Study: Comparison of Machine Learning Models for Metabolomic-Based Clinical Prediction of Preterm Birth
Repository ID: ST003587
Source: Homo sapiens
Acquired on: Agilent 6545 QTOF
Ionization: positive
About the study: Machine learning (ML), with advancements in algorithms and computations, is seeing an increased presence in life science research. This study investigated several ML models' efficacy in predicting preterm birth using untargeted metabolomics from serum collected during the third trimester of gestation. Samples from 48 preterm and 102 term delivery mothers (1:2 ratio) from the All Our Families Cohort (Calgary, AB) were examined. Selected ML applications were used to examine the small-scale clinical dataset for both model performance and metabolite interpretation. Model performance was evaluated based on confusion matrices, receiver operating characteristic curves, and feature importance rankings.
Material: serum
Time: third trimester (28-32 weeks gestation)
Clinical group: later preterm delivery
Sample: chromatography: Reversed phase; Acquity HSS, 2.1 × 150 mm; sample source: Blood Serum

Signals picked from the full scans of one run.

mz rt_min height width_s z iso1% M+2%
241.104 5.59 1.6e3 4 - - -
329.155 5.59 1.2e3 16 - - -
538.294 5.59 1.1e3 4 2 51 -
244.169 5.59 6.8e2 3 - - -
197.115 5.60 1.2e3 5 - - -
101.059 5.60 7.7e2 7 - - -
235.153 5.60 6.9e2 7 - - -
259.140 5.61 9.0e2 5 - - -
231.170 5.61 6.9e2 3 - - -
281.098 5.61 1.1e3 5 - - -
249.109 5.62 2.4e3 10 1 14 -
331.150 5.62 1.1e3 3 - - -
388.232 5.62 3.1e3 3 1 21 -
611.359 5.62 2.6e3 6 1 29 -
205.083 5.62 1.1e3 10 - - -
312.148 5.62 1.1e3 13 - - -
285.166 5.63 2.6e3 3 1 17 -
221.078 5.63 2.4e3 3 - - -
271.114 5.63 2.1e3 5 - - -
238.141 5.63 1.6e3 3 1 15 -
319.150 5.63 9.9e2 4 - - -
191.128 5.63 9.5e2 3 - - -
235.093 5.63 8.9e2 7 - - -
109.101 5.63 8.0e2 8 - - -
444.315 5.63 6.5e2 9 - - -
188.000 5.63 6.4e2 3 - - -
209.201 5.64 4.0e3 7 1 17 -
275.079 5.64 2.5e3 3 - - -
210.101 5.64 2.3e3 2 2 19 -
251.125 5.64 1.5e3 4 - - -
292.069 5.64 1.1e3 4 - - -
560.307 5.64 7.7e2 3 2 54 -
135.554 5.64 2.9e3 3 - - -
131.001 5.64 2.3e3 3 - - -
337.124 5.64 2.0e3 4 1 20 -
217.081 5.64 1.1e3 6 - - -
99.081 5.64 1.1e3 4 - - -
172.028 5.64 8.5e2 4 - - -
213.110 5.65 1.9e3 5 - - -
208.130 5.65 1.4e3 8 - - -
167.118 5.66 1.8e3 4 - - -
419.223 5.66 1.6e3 9 - - -
303.119 5.66 1.2e3 4 - - -
356.204 5.66 1.6e3 4 - - -
265.140 5.66 1.4e3 5 - - -
186.222 5.66 1.2e3 4 - - -
346.200 5.66 9.6e2 3 - - -
339.140 5.66 6.5e2 4 - - -
199.094 5.67 6.2e2 10 - - -
244.262 5.68 1.2e3 10 - - -
307.150 5.68 9.8e2 6 - - -
234.112 5.68 8.8e2 4 - - -
235.130 5.68 8.2e2 4 - - -
177.088 5.69 8.0e2 6 - - -
420.229 5.69 6.1e2 7 - - -
128.107 5.69 1.7e3 3 - - -
300.195 5.69 1.1e3 4 - - -
416.314 5.69 6.4e2 3 - - -
198.149 5.70 1.1e3 4 - - -
339.187 5.71 1.2e3 6 - - -
655.385 5.72 1.3e3 6 1 32 -
475.205 5.72 1.1e3 3 - - -
233.200 5.73 3.4e3 4 1 15 -
224.186 5.73 7.5e2 3 - - -
423.196 5.73 7.2e2 3 - - -
257.098 5.73 6.3e2 18 - - -
488.340 5.73 6.1e2 10 - - -
207.158 5.73 2.8e3 3 - - -
333.143 5.74 3.8e3 3 1 19 12
209.153 5.74 9.4e2 4 - - -
287.145 5.74 1.8e3 10 - - -
417.208 5.74 1.2e3 3 - - -
192.066 5.74 6.5e2 3 - - -
232.093 5.75 1.6e3 3 - - -
365.119 5.75 7.0e2 5 - - -
250.141 5.76 4.4e3 3 - - -
228.159 5.76 2.5e3 3 - - -
244.262 5.76 1.2e3 3 - - -
210.149 5.76 7.6e2 2 - - -
245.174 5.77 1.1e3 3 - - -
218.120 5.77 6.4e2 4 - - -
463.249 5.77 1.5e3 8 - - -
224.126 5.77 7.8e2 3 - - -
397.145 5.78 2.9e3 5 1 18 -
369.150 5.78 1.7e3 4 - - -
253.140 5.78 1.3e3 4 - - -
299.144 5.78 1.3e3 14 - - -
699.411 5.78 7.8e2 6 - - -
210.112 5.78 2.3e3 3 - - -
98.984 5.78 2.3e3 3 - - -
361.201 5.78 1.4e3 6 2 34 -
355.125 5.78 1.4e3 3 - - -
310.200 5.78 8.0e2 5 - - -
155.046 5.79 6.8e2 3 - - -
400.228 5.79 6.2e2 4 - - -
246.094 5.79 7.5e2 4 - - -
301.161 5.80 9.3e2 12 - - -
273.166 5.80 6.3e2 4 - - -
343.135 5.80 4.5e3 3 1 15 -
242.247 5.80 2.6e3 7 1 17 -
309.130 5.80 1.1e3 4 - - -
238.141 5.81 2.7e3 3 1 14 -
232.190 5.81 1.9e3 3 - - -
346.200 5.82 6.6e2 4 - - -
532.367 5.82 6.2e2 7 - - -
200.128 5.82 1.3e3 3 - - -
300.215 5.82 1.2e3 4 1 29 -
277.187 5.83 3.2e3 3 1 14 -
359.008 5.83 8.0e2 4 - - -
255.205 5.83 7.3e2 2 - - -
249.109 5.83 2.4e3 6 1 12 -
269.099 5.83 1.9e3 5 1 13 -
327.177 5.83 7.6e2 5 - - -
206.114 5.83 6.1e2 4 - - -
136.056 5.84 1.2e3 6 - - -
327.141 5.84 6.1e2 5 - - -
311.146 5.84 4.0e3 3 1 15 14
172.028 5.84 2.9e3 5 - - -
461.233 5.84 1.4e3 4 - - -
251.088 5.84 1.1e3 9 - - -
112.990 5.84 9.3e2 5 - - -
383.213 5.84 8.9e2 8 - - -
205.082 5.85 2.7e3 4 - - -
214.113 5.85 1.7e3 5 - - -
281.097 5.85 1.4e3 4 - - -
202.112 5.85 1.2e3 4 2 44 -
212.097 5.85 1.2e3 3 - - -
507.275 5.85 1.2e3 10 - - -
219.097 5.85 1.0e3 7 - - -
343.066 5.85 1.0e3 4 - - -
156.068 5.85 9.7e2 6 - - -
337.093 5.85 7.7e2 3 - - -
223.048 5.85 7.7e2 3 - - -
107.967 5.85 6.9e2 5 - - -
291.051 5.85 6.4e2 5 - - -
482.189 5.85 4.5e3 3 1 16 -
292.069 5.85 4.4e3 5 1 9 -
434.158 5.85 3.1e3 3 1 26 -
247.085 5.85 2.2e3 3 - - -
405.205 5.85 1.9e3 3 - - -
235.092 5.85 1.9e3 7 - - -
218.087 5.85 1.8e3 3 - - -
71.086 5.85 1.6e3 6 - - -
321.122 5.85 1.0e3 2 - - -
229.075 5.85 8.5e2 4 - - -
324.135 5.85 7.0e2 3 - - -
419.194 5.85 6.9e2 3 - - -
377.046 5.85 6.3e2 7 - - -
360.056 5.85 6.2e2 5 - - -
191.128 5.86 2.2e3 3 - - -
188.000 5.86 2.0e3 5 - - -
161.064 5.86 1.7e3 6 - - -
297.171 5.86 1.2e3 3 2 41 -
155.038 5.86 1.2e3 4 - - -
425.211 5.86 1.1e3 3 - - -
239.088 5.87 4.6e3 11 1 12 -
295.114 5.87 4.4e3 3 1 18 -
99.080 5.87 4.0e3 5 - - -
297.061 5.87 6.5e2 4 - - -
86.517 5.87 6.1e2 9 - - -
203.065 5.87 2.2e3 3 - - -
194.088 5.87 7.9e2 3 - - -
376.237 5.87 6.9e2 7 - - -
267.119 5.88 1.6e3 6 - - -
582.352 5.88 1.0e3 9 1 25 -
241.104 5.88 1.1e3 4 - - -
290.044 5.88 7.5e2 7 - - -
239.125 5.89 4.3e3 6 1 12 -
375.234 5.89 4.0e3 8 - - -
244.262 5.89 1.2e3 3 - - -
329.192 5.89 1.1e3 6 - - -
367.134 5.89 6.6e2 4 - - -
283.151 5.90 1.7e3 4 - - -
265.104 5.90 1.0e3 4 - - -
259.151 5.90 1.7e3 4 - - -
405.227 5.90 9.7e2 6 2 46 -
156.138 5.92 4.0e3 4 1 10 -
305.135 5.92 6.0e2 5 - - -
355.125 5.93 1.3e3 4 - - -
505.259 5.93 1.1e3 3 1 21 -
551.301 5.94 1.1e3 8 - - -
301.117 5.94 6.2e2 3 - - -
625.375 5.95 3.5e3 7 - - -
285.166 5.95 3.2e3 3 1 14 -
149.060 5.95 1.8e3 3 - - -
211.096 5.95 8.5e2 8 - - -
464.189 5.96 9.9e2 3 - - -
105.033 5.96 6.6e2 4 - - -
626.378 5.96 9.1e2 8 - - -
279.156 5.96 8.1e2 12 - - -
427.239 5.96 6.5e2 6 - - -
327.176 5.97 9.3e2 4 - - -
152.016 5.98 1.2e3 4 - - -
289.140 5.98 1.1e3 4 - - -
157.122 5.98 7.1e2 4 - - -
195.099 5.99 2.7e3 3 1 11 -
139.111 5.99 1.5e3 3 - - -
333.143 6.00 2.9e3 4 1 17 -
420.263 6.00 1.2e3 10 - - -
209.078 6.00 9.0e2 5 - - -
